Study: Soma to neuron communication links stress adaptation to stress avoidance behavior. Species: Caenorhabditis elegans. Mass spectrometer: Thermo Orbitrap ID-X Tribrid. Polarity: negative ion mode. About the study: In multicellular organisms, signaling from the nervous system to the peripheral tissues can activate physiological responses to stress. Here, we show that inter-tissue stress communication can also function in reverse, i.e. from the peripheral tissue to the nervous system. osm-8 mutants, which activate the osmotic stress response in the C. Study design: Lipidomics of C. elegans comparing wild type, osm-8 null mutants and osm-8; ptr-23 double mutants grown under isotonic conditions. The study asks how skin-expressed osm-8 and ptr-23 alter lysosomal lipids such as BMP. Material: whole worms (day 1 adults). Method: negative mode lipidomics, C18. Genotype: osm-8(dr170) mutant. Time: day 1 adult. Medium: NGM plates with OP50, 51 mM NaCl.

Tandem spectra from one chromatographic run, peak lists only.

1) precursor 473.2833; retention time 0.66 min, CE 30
strong (>30%): 59.0138 473.2829
medium (5-30%): 61.9885
weak (<5%): 230.7767 422.7946

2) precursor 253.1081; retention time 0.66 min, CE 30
strong (>30%): 209.1548 253.1109
medium (5-30%): 63.9324 72.9445 164.0491

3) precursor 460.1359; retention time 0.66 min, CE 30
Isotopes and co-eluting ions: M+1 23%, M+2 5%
strong (>30%): 61.9882
medium (5-30%): 56.0891 58.6936 62.2483 79.2479 191.0158 223.5146 270.4682 278.3373

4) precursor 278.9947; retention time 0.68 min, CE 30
strong (>30%): 52.6401 59.0138 64.1619 93.4186 108.8404 113.7217 132.4514 135.6380 190.6971

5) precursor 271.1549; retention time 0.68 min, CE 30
strong (>30%): 59.0140 91.1132 94.9254 96.9220 271.1555

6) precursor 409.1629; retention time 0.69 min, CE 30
strong (>30%): 61.9883 75.9895 156.9028 307.8880

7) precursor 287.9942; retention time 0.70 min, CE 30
strong (>30%): 59.0138
medium (5-30%): 61.9883 183.9590

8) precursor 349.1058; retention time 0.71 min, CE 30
strong (>30%): 51.2449 53.7968 59.0138 61.9883 62.7111 65.9372 66.3499 81.3665 94.2244

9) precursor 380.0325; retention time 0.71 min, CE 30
strong (>30%): 61.9881
medium (5-30%): 53.0674 59.0140 60.7881 137.5820 187.5763 291.4016

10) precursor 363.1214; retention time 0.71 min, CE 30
strong (>30%): 116.9724
medium (5-30%): 59.0139 95.0510 175.8479 281.2475 295.8830

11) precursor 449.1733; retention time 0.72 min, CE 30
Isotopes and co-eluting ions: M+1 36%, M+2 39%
strong (>30%): 59.0140 61.9886 99.0455 123.8334 305.8549 331.3479

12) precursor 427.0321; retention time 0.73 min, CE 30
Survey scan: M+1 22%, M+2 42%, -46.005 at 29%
strong (>30%): 50.2744 59.0136 63.5550 72.9354 102.1905 231.4947 299.0275
